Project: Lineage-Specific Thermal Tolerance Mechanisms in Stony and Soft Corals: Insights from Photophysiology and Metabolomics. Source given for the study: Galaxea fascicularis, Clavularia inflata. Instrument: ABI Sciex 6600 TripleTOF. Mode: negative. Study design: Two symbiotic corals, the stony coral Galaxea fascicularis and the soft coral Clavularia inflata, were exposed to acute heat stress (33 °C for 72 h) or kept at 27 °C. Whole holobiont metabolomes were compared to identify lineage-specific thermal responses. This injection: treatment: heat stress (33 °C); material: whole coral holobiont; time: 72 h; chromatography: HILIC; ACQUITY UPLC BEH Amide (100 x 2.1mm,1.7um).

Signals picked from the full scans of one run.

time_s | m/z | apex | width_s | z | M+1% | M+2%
50 | 843.523 | 2.3e6 | 5 | - | - | -
50 | 120.020 | 2.2e6 | 11 | - | - | -
50 | 792.555 | 1.3e6 | 4 | - | - | -
50 | 136.999 | 1.3e6 | 6 | - | - | -
50 | 172.843 | 1.2e6 | 4 | - | - | -
50 | 807.529 | 8.7e6 | 5 | 1 | 45 | -
50 | 122.000 | 8.0e6 | 15 | - | - | -
50 | 93.009 | 7.4e6 | 12 | - | - | -
50 | 375.291 | 7.1e6 | 7 | 1 | 30 | -
50 | 401.247 | 7.1e6 | 5 | 1 | 21 | -
50 | 392.248 | 6.6e6 | 5 | - | - | -
50 | 794.519 | 2.3e6 | 3 | - | - | -
50 | 135.012 | 1.9e6 | 5 | - | - | -
50 | 84.028 | 1.3e6 | 7 | - | - | -
51 | 353.233 | 7.8e6 | 5 | - | - | -
51 | 847.399 | 4.0e6 | 5 | 1 | 57 | -
51 | 439.180 | 3.8e6 | 5 | - | - | -
51 | 391.286 | 3.8e6 | 3 | - | - | -
51 | 572.417 | 3.1e6 | 4 | - | - | -
51 | 851.413 | 2.9e6 | 6 | - | - | -
51 | 815.498 | 1.5e6 | 7 | - | - | -
51 | 265.254 | 1.5e6 | 3 | - | - | -
52 | 293.212 | 6.4e6 | 4 | - | - | -
52 | 849.400 | 5.7e6 | 5 | 1 | 46 | -
52 | 108.977 | 3.8e6 | 3 | - | - | -
52 | 409.296 | 3.5e6 | 5 | - | - | -
52 | 976.685 | 2.3e6 | 4 | - | - | -
52 | 873.416 | 1.8e6 | 5 | - | - | -
52 | 853.428 | 1.2e6 | 4 | - | - | -
52 | 106.005 | 4.8e6 | 81 | - | - | -
52 | 709.432 | 3.4e6 | 5 | - | - | -
52 | 875.418 | 2.5e6 | 5 | - | - | -
52 | 818.461 | 1.8e6 | 10 | - | - | -
52 | 791.358 | 1.8e6 | 6 | - | - | -
52 | 188.021 | 1.3e6 | 6 | - | - | -
52 | 189.005 | 1.2e6 | 12 | - | - | -
53 | 78.914 | 7.1e6 | 3 | - | - | -
53 | 505.170 | 4.4e6 | 4 | - | - | -
53 | 507.168 | 4.3e6 | 6 | - | - | -
53 | 180.837 | 1.6e6 | 11 | - | - | -
54 | 413.291 | 9.9e6 | 5 | 1 | 33 | -
54 | 483.188 | 9.1e6 | 5 | 1 | 19 | 75
54 | 881.393 | 4.0e6 | 3 | 1 | 41 | -
54 | 462.371 | 2.9e6 | 6 | - | - | -
54 | 879.389 | 2.2e6 | 7 | - | - | -
54 | 654.342 | 1.0e7 | 7 | 1 | 32 | -
54 | 666.322 | 6.6e6 | 3 | - | - | -
54 | 142.917 | 5.6e6 | 9 | - | - | -
54 | 140.919 | 4.7e6 | 9 | - | - | -
54 | 863.394 | 2.1e6 | 3 | - | - | -
54 | 269.980 | 1.6e6 | 10 | - | - | -
54 | 147.923 | 8.8e5 | 5 | - | - | -
55 | 177.870 | 1.0e7 | 6 | - | - | -
55 | 652.343 | 8.9e6 | 7 | 1 | 42 | -
55 | 181.842 | 6.1e6 | 10 | - | - | -
55 | 179.868 | 5.7e6 | 6 | - | - | -
55 | 319.989 | 3.6e6 | 5 | - | - | -
55 | 321.986 | 3.6e6 | 7 | - | - | -
55 | 198.799 | 3.3e6 | 9 | - | - | -
55 | 865.397 | 2.7e6 | 3 | - | - | -
55 | 267.983 | 1.3e6 | 9 | - | - | -
55 | 286.740 | 1.2e6 | 9 | - | - | -
56 | 175.872 | 6.1e6 | 5 | - | - | -
56 | 638.328 | 4.9e6 | 9 | 1 | 42 | 89
56 | 236.756 | 4.5e6 | 9 | - | - | -
56 | 241.768 | 2.0e6 | 9 | - | - | -
56 | 196.801 | 1.8e6 | 5 | - | - | -
56 | 816.462 | 1.7e6 | 9 | - | - | -
56 | 831.482 | 1.3e6 | 9 | - | - | -
57 | 295.192 | 2.0e6 | 4 | - | - | -
57 | 170.920 | 1.8e6 | 8 | - | - | -
57 | 833.479 | 1.4e6 | 9 | - | - | -
58 | 243.765 | 4.6e6 | 9 | - | - | -
58 | 242.749 | 3.9e6 | 9 | - | - | -
58 | 698.368 | 3.8e6 | 5 | - | - | -
58 | 696.370 | 3.0e6 | 4 | 1 | 32 | -
58 | 865.546 | 2.2e6 | 5 | - | - | -
58 | 170.011 | 1.4e6 | 17 | - | - | -
58 | 675.348 | 9.1e6 | 3 | 1 | 40 | 100
58 | 179.844 | 6.1e6 | 11 | - | - | -
58 | 684.353 | 2.9e6 | 4 | - | - | -
58 | 682.354 | 2.5e6 | 3 | - | - | -
58 | 245.763 | 2.0e6 | 9 | - | - | -
58 | 200.797 | 1.6e6 | 7 | - | - | -
58 | 845.498 | 1.6e6 | 4 | - | - | -
58 | 463.189 | 1.4e6 | 5 | - | - | -
58 | 172.918 | 1.4e6 | 9 | - | - | -
58 | 878.552 | 1.4e6 | 6 | - | - | -
58 | 479.049 | 9.8e5 | 4 | - | - | -
59 | 938.517 | 7.7e6 | 8 | 1 | 37 | 13
59 | 176.850 | 2.8e6 | 9 | - | - | -
59 | 850.524 | 1.9e6 | 5 | - | - | -
59 | 736.521 | 1.8e6 | 13 | - | - | -
59 | 875.537 | 1.3e6 | 3 | - | - | -
60 | 862.541 | 6.7e6 | 7 | 1 | 59 | 108
60 | 656.320 | 1.7e6 | 3 | - | - | -
60 | 610.297 | 1.6e6 | 4 | - | - | -
60 | 485.204 | 1.3e6 | 5 | - | - | -
60 | 177.989 | 1.2e6 | 5 | - | - | -
60 | 181.026 | 7.4e5 | 6 | - | - | -
60 | 229.002 | 9.1e6 | 9 | - | - | -
60 | 595.422 | 3.2e6 | 6 | - | - | -
60 | 463.378 | 2.2e6 | 6 | - | - | -
60 | 523.258 | 1.9e6 | 9 | - | - | -
60 | 848.525 | 1.8e6 | 3 | - | - | -
60 | 463.225 | 1.6e6 | 10 | - | - | -
60 | 417.147 | 1.6e6 | 5 | - | - | -
60 | 874.535 | 1.5e6 | 4 | - | - | -
60 | 146.000 | 1.3e6 | 9 | - | - | -
60 | 230.997 | 1.3e6 | 9 | - | - | -
60 | 377.197 | 1.3e6 | 7 | - | - | -
60 | 952.514 | 8.3e5 | 5 | - | - | -
60 | 781.595 | 6.5e5 | 4 | - | - | -
61 | 588.412 | 7.2e6 | 5 | 1 | 35 | -
61 | 267.196 | 5.0e6 | 7 | 1 | 26 | -
61 | 381.265 | 4.8e6 | 8 | 1 | 27 | -
61 | 407.207 | 2.5e6 | 8 | - | - | -
61 | 911.498 | 2.3e6 | 7 | - | - | -
61 | 507.186 | 1.8e6 | 5 | - | - | -
61 | 509.184 | 1.4e6 | 6 | - | - | -
61 | 216.981 | 1.4e6 | 9 | - | - | -
62 | 393.301 | 3.8e6 | 5 | - | - | -
62 | 281.249 | 3.6e6 | 9 | - | - | -
62 | 279.233 | 2.9e6 | 8 | - | - | -
62 | 418.244 | 2.3e6 | 5 | - | - | -
62 | 385.259 | 2.2e6 | 6 | - | - | -
62 | 263.165 | 2.1e6 | 6 | - | - | -
62 | 414.167 | 1.8e6 | 13 | - | - | -
62 | 806.479 | 1.6e6 | 5 | - | - | -
62 | 136.999 | 1.4e6 | 7 | - | - | -
62 | 558.401 | 1.4e6 | 5 | - | - | -
62 | 227.202 | 1.4e6 | 5 | - | - | -
62 | 277.181 | 1.3e6 | 3 | - | - | -
62 | 375.290 | 1.2e6 | 3 | - | - | -
62 | 808.476 | 1.2e6 | 5 | - | - | -
62 | 299.202 | 1.1e6 | 6 | - | - | -
62 | 612.294 | 9.3e5 | 5 | - | - | -
62 | 434.258 | 3.8e6 | 5 | - | - | -
62 | 359.223 | 3.3e6 | 5 | - | - | -
62 | 768.599 | 1.8e6 | 5 | - | - | -
62 | 283.192 | 1.5e6 | 5 | - | - | -
62 | 780.591 | 1.3e6 | 8 | - | - | -
63 | 337.239 | 9.0e6 | 5 | 1 | 28 | -
63 | 303.233 | 7.7e6 | 9 | - | - | -
63 | 291.196 | 7.1e6 | 11 | - | - | -
63 | 885.483 | 3.6e6 | 6 | 1 | 72 | 38
63 | 227.165 | 3.1e6 | 5 | - | - | -
63 | 572.417 | 1.6e6 | 5 | - | - | -
63 | 462.299 | 1.6e6 | 5 | - | - | -
63 | 88.004 | 1.4e6 | 5 | - | - | -
63 | 589.202 | 1.2e6 | 3 | - | - | -
63 | 170.046 | 1.1e6 | 5 | - | - | -
63 | 408.242 | 9.7e6 | 9 | 1 | 25 | -
63 | 91.030 | 9.7e6 | 7 | - | - | -
63 | 417.241 | 7.3e6 | 6 | - | - | -
63 | 293.212 | 5.9e6 | 9 | 1 | 20 | -
63 | 783.619 | 3.0e6 | 8 | 1 | 45 | -
63 | 161.995 | 2.8e6 | 48 | - | - | -
63 | 120.020 | 2.3e6 | 100 | - | - | -
63 | 192.030 | 2.1e6 | 19 | - | - | -
63 | 327.233 | 1.9e6 | 5 | - | - | -
63 | 104.025 | 1.8e6 | 8 | - | - | -
63 | 176.010 | 1.7e6 | 11 | - | - | -
63 | 297.243 | 1.6e6 | 6 | - | - | -
63 | 158.047 | 1.6e6 | 13 | - | - | -
63 | 159.031 | 1.5e6 | 7 | - | - | -
63 | 281.176 | 1.5e6 | 4 | - | - | -
63 | 157.052 | 1.4e6 | 10 | - | - | -
63 | 155.036 | 1.4e6 | 5 | - | - | -
63 | 304.812 | 9.3e5 | 4 | - | - | -
64 | 116.025 | 1.0e7 | 108 | - | - | -
64 | 79.030 | 6.4e6 | 5 | - | - | -
64 | 131.036 | 4.1e6 | 88 | - | - | -
64 | 135.945 | 2.6e6 | 8 | - | - | -
64 | 152.996 | 2.5e6 | 7 | - | - | -
64 | 299.259 | 2.2e6 | 5 | - | - | -
64 | 998.560 | 2.0e6 | 7 | - | - | -
64 | 107.036 | 1.9e6 | 6 | - | - | -
64 | 129.019 | 1.6e6 | 7 | - | - | -
64 | 167.036 | 1.2e6 | 12 | - | - | -
64 | 189.005 | 1.1e6 | 8 | - | - | -
65 | 295.228 | 8.1e6 | 5 | - | - | -
65 | 315.197 | 5.6e6 | 12 | 1 | 31 | -
65 | 950.669 | 5.6e6 | 9 | 1 | 65 | -
65 | 112.999 | 2.2e6 | 8 | - | - | -
65 | 509.242 | 2.0e6 | 4 | - | - | -
65 | 367.216 | 1.9e6 | 5 | - | - | -
65 | 287.165 | 1.8e6 | 5 | - | - | -
65 | 122.036 | 1.4e6 | 11 | - | - | -
65 | 435.202 | 8.6e6 | 9 | 1 | 29 | -
65 | 339.218 | 6.2e6 | 5 | - | - | -
65 | 833.544 | 6.1e6 | 8 | 1 | 49 | -
65 | 835.467 | 2.5e6 | 7 | - | - | -
65 | 447.324 | 2.5e6 | 5 | - | - | -
65 | 265.148 | 1.5e6 | 9 | - | - | -
65 | 113.036 | 1.4e6 | 7 | - | - | -
65 | 109.041 | 1.3e6 | 7 | - | - | -
66 | 79.957 | 5.1e6 | 12 | - | - | -
66 | 867.519 | 4.9e6 | 8 | - | - | -
66 | 347.259 | 4.4e6 | 11 | - | - | -
66 | 375.218 | 2.6e6 | 7 | - | - | -
66 | 389.164 | 2.5e6 | 14 | - | - | -
66 | 403.279 | 2.1e6 | 3 | - | - | -
66 | 129.970 | 1.9e6 | 43 | - | - | -
66 | 115.051 | 1.7e6 | 6 | - | - | -
67 | 80.965 | 4.1e6 | 8 | - | - | -
67 | 124.972 | 3.8e6 | 32 | - | - | -
67 | 229.058 | 2.4e6 | 4 | - | - | -
67 | 137.994 | 2.4e6 | 5 | - | - | -
67 | 193.000 | 1.9e6 | 5 | - | - | -
67 | 123.979 | 1.8e6 | 14 | - | - | -
67 | 98.025 | 1.5e6 | 7 | - | - | -
67 | 205.000 | 9.8e6 | 73 | - | - | -
67 | 429.278 | 3.5e6 | 7 | - | - | -
67 | 126.905 | 3.2e6 | 11 | - | - | -
67 | 230.013 | 2.5e6 | 12 | - | - | -
67 | 124.999 | 2.2e6 | 6 | - | - | -
67 | 93.021 | 2.0e6 | 103 | - | - | -
68 | 837.482 | 6.9e6 | 8 | - | - | -
68 | 839.497 | 6.5e6 | 8 | 1 | 60 | -
68 | 783.531 | 6.3e6 | 6 | - | - | -
68 | 121.004 | 4.2e6 | 63 | - | - | -
68 | 632.457 | 3.8e6 | 5 | - | - | -
68 | 209.118 | 3.0e6 | 9 | - | - | -
68 | 487.280 | 2.4e6 | 4 | - | - | -
68 | 1132.838 | 2.0e6 | 10 | - | - | -
69 | 101.321 | 6.6e6 | 7 | - | - | -
69 | 813.482 | 6.3e6 | 8 | 1 | 57 | -
69 | 819.529 | 5.8e6 | 9 | 1 | 52 | -
69 | 665.395 | 4.9e6 | 6 | - | - | -
69 | 797.546 | 4.3e6 | 6 | - | - | -
69 | 188.398 | 3.3e6 | 18 | - | - | -
69 | 84.830 | 2.9e6 | 3 | - | - | -
69 | 279.197 | 1.7e6 | 5 | - | - | -
69 | 980.716 | 8.4e6 | 7 | 1 | 57 | -
69 | 87.020 | 6.8e6 | 24 | - | - | -
69 | 817.511 | 4.6e6 | 5 | - | - | -
69 | 805.514 | 3.5e6 | 8 | - | - | -
69 | 436.292 | 3.4e6 | 11 | - | - | -
69 | 378.266 | 3.3e6 | 4 | - | - | -
69 | 401.245 | 3.1e6 | 8 | - | - | -
69 | 758.506 | 2.6e6 | 11 | - | - | -
69 | 419.256 | 2.6e6 | 7 | - | - | -
69 | 967.705 | 2.5e6 | 5 | - | - | -
69 | 165.989 | 2.5e6 | 31 | - | - | -
69 | 421.272 | 2.2e6 | 5 | - | - | -
69 | 463.319 | 2.1e6 | 5 | - | - | -
69 | 212.002 | 1.8e6 | 17 | - | - | -
70 | 109.004 | 6.4e6 | 14 | - | - | -
70 | 96.009 | 6.0e6 | 15 | - | - | -
70 | 771.517 | 5.8e6 | 10 | 1 | 57 | -
70 | 141.021 | 3.2e6 | 73 | - | - | -
71 | 269.212 | 1.0e7 | 5 | - | - | -
71 | 491.187 | 4.4e6 | 9 | - | - | -
71 | 795.518 | 4.0e6 | 13 | 1 | 40 | -
71 | 727.556 | 2.4e6 | 10 | - | - | -
71 | 84.942 | 1.7e6 | 3 | - | - | -
71 | 79.030 | 6.7e6 | 13 | - | - | -
71 | 199.134 | 6.1e6 | 15 | - | - | -
71 | 84.830 | 4.8e6 | 5 | - | - | -
71 | 140.986 | 3.9e6 | 36 | - | - | -
71 | 381.264 | 2.1e6 | 8 | - | - | -
72 | 172.025 | 5.1e6 | 13 | - | - | -
72 | 477.172 | 4.8e6 | 10 | 1 | 37 | -
72 | 377.214 | 4.8e6 | 9 | - | - | -
72 | 167.108 | 4.1e6 | 7 | - | - | -
72 | 966.702 | 3.8e6 | 6 | - | - | -
72 | 251.165 | 2.2e6 | 11 | - | - | -
72 | 997.556 | 1.9e6 | 4 | - | - | -
72 | 94.312 | 1.3e6 | 3 | - | - | -
73 | 331.192 | 8.0e6 | 11 | - | - | -
73 | 815.498 | 6.7e6 | 11 | 1 | 55 | -
73 | 792.502 | 6.6e6 | 13 | - | - | -
73 | 952.685 | 5.9e6 | 7 | 1 | 59 | -
73 | 79.957 | 4.9e6 | 17 | - | - | -
73 | 726.552 | 4.6e6 | 13 | - | - | -
73 | 313.181 | 3.7e6 | 6 | - | - | -
73 | 94.005 | 1.7e6 | 71 | - | - | -
73 | 373.202 | 1.4e6 | 9 | - | - | -
73 | 304.811 | 1.0e6 | 15 | - | - | -
73 | 99.020 | 7.5e6 | 14 | - | - | -
73 | 265.181 | 5.5e6 | 13 | - | - | -
73 | 377.221 | 3.7e6 | 7 | - | - | -
73 | 924.654 | 2.5e6 | 6 | 1 | 53 | -
73 | 303.160 | 2.2e6 | 8 | - | - | -
73 | 194.046 | 1.9e6 | 10 | - | - | -
73 | 938.670 | 1.9e6 | 6 | - | - | -
73 | 954.525 | 1.5e6 | 15 | - | - | -
73 | 949.593 | 1.4e6 | 5 | - | - | -
73 | 148.999 | 1.0e6 | 13 | - | - | -
73 | 769.604 | 9.7e5 | 9 | - | - | -
73 | 505.375 | 9.3e5 | 3 | - | - | -
74 | 208.000 | 2.9e6 | 64 | - | - | -
74 | 102.010 | 2.2e6 | 87 | - | - | -
74 | 187.025 | 1.8e6 | 13 | - | - | -
74 | 155.036 | 1.4e6 | 83 | - | - | -
74 | 746.511 | 1.2e6 | 21 | - | - | -
74 | 913.595 | 1.1e6 | 14 | - | - | -
74 | 144.057 | 9.5e5 | 44 | - | - | -
74 | 208.063 | 8.7e5 | 8 | - | - | -
74 | 299.259 | 8.2e5 | 4 | - | - | -
74 | 736.440 | 8.1e5 | 11 | - | - | -
75 | 435.288 | 9.5e6 | 13 | - | - | -
75 | 363.231 | 3.5e6 | 13 | - | - | -
75 | 712.537 | 2.1e6 | 11 | - | - | -
75 | 391.180 | 2.0e6 | 7 | - | - | -
75 | 625.269 | 1.6e6 | 8 | - | - | -
75 | 302.221 | 8.9e5 | 6 | - | - | -
75 | 159.043 | 7.9e5 | 43 | - | - | -
75 | 283.254 | 7.8e5 | 9 | - | - | -
75 | 138.031 | 6.7e5 | 17 | - | - | -
75 | 177.005 | 6.2e5 | 7 | - | - | -
75 | 610.405 | 3.6e6 | 15 | - | - | -
75 | 389.164 | 3.5e6 | 9 | 1 | 29 | -
75 | 114.934 | 2.8e6 | 54 | - | - | -
75 | 588.448 | 2.4e6 | 7 | - | - | -
75 | 564.234 | 1.3e6 | 5 | - | - | -
75 | 656.358 | 1.1e6 | 5 | - | - | -
75 | 602.464 | 1.1e6 | 5 | - | - | -
75 | 123.020 | 1.0e6 | 85 | - | - | -
75 | 230.997 | 9.5e5 | 13 | - | - | -
75 | 320.231 | 8.7e5 | 3 | - | - | -
75 | 245.013 | 8.4e5 | 7 | - | - | -
75 | 283.275 | 7.9e5 | 6 | - | - | -
75 | 285.207 | 7.3e5 | 3 | - | - | -
75 | 548.383 | 5.9e5 | 3 | - | - | -
76 | 387.148 | 4.8e6 | 7 | 1 | 26 | -
76 | 789.483 | 4.1e6 | 14 | - | - | -
76 | 637.428 | 3.4e6 | 13 | 1 | 38 | -
76 | 84.942 | 2.1e6 | 5 | - | - | -
76 | 166.051 | 1.9e6 | 11 | - | - | -
76 | 293.176 | 1.6e6 | 6 | - | - | -
76 | 338.242 | 1.4e6 | 10 | - | - | -
76 | 579.285 | 1.1e6 | 5 | - | - | -
76 | 930.610 | 1.1e6 | 12 | - | - | -
76 | 626.328 | 1.0e6 | 10 | - | - | -
76 | 263.165 | 9.8e5 | 7 | - | - | -
76 | 112.040 | 7.6e5 | 36 | - | - | -
77 | 757.502 | 5.2e6 | 15 | - | - | -
77 | 100.999 | 5.0e6 | 47 | - | - | -
77 | 124.040 | 2.4e6 | 9 | - | - | -
77 | 375.217 | 1.8e6 | 12 | - | - | -
77 | 178.051 | 1.6e6 | 9 | - | - | -
77 | 762.455 | 1.6e6 | 10 | - | - | -
77 | 612.408 | 1.4e6 | 11 | - | - | -
77 | 137.995 | 1.3e6 | 57 | - | - | -
77 | 749.451 | 1.2e6 | 10 | - | - | -
77 | 181.052 | 1.0e6 | 87 | - | - | -
77 | 624.416 | 7.1e5 | 7 | - | - | -
77 | 297.244 | 6.6e5 | 5 | - | - | -
77 | 93.009 | 1.0e7 | 19 | - | - | -
77 | 563.230 | 3.3e6 | 6 | - | - | -
77 | 110.000 | 2.4e6 | 98 | - | - | -
77 | 170.997 | 2.2e6 | 9 | - | - | -
77 | 80.002 | 1.1e6 | 80 | - | - | -
77 | 295.192 | 9.6e5 | 10 | - | - | -
77 | 188.021 | 8.9e5 | 42 | - | - | -
77 | 197.058 | 8.8e5 | 38 | - | - | -
77 | 111.045 | 7.5e5 | 4 | - | - | -
77 | 357.101 | 7.0e5 | 8 | - | - | -
77 | 129.989 | 6.7e5 | 35 | - | - | -
77 | 85.277 | 5.4e5 | 3 | - | - | -
78 | 99.020 | 7.8e6 | 7 | - | - | -
78 | 118.005 | 7.2e6 | 93 | - | - | -
78 | 134.000 | 6.5e6 | 94 | - | - | -
78 | 117.929 | 5.5e6 | 56 | - | - | -
78 | 337.238 | 5.5e6 | 13 | - | - | -
78 | 148.040 | 2.2e6 | 10 | - | - | -
78 | 198.006 | 1.8e6 | 58 | - | - | -
78 | 271.228 | 1.7e6 | 11 | - | - | -
78 | 773.532 | 1.1e6 | 8 | 1 | 69 | -
78 | 176.010 | 1.1e6 | 31 | - | - | -
78 | 628.325 | 1.1e6 | 9 | - | - | -
78 | 139.040 | 9.9e5 | 8 | - | - | -
78 | 99.926 | 9.0e5 | 38 | - | - | -
78 | 95.014 | 7.7e5 | 7 | - | - | -
78 | 157.015 | 6.6e5 | 5 | - | - | -
78 | 121.052 | 5.9e5 | 7 | - | - | -
79 | 738.455 | 5.9e6 | 13 | - | - | -
79 | 761.452 | 3.7e6 | 13 | - | - | -
79 | 221.118 | 1.9e6 | 9 | - | - | -
79 | 165.092 | 1.6e6 | 7 | - | - | -
79 | 161.010 | 1.5e6 | 44 | - | - | -
79 | 134.895 | 1.5e6 | 19 | - | - | -
79 | 304.236 | 1.1e6 | 24 | - | - | -
79 | 210.023 | 9.6e5 | 3 | - | - | -
79 | 177.989 | 8.6e5 | 8 | - | - | -
79 | 144.020 | 8.4e5 | 39 | - | - | -
79 | 523.258 | 7.6e5 | 5 | - | - | -
79 | 551.253 | 7.3e5 | 4 | - | - | -
79 | 84.020 | 6.1e5 | 19 | - | - | -
79 | 665.396 | 5.4e5 | 9 | - | - | -
79 | 596.393 | 1.6e6 | 11 | - | - | -
79 | 570.401 | 9.7e5 | 12 | - | - | -
79 | 431.294 | 9.5e5 | 11 | - | - | -
79 | 153.030 | 7.8e5 | 7 | - | - | -
79 | 650.423 | 7.7e5 | 7 | - | - | -
79 | 160.015 | 7.6e5 | 28 | - | - | -
79 | 243.175 | 7.3e5 | 7 | - | - | -
79 | 784.622 | 6.4e5 | 12 | - | - | -
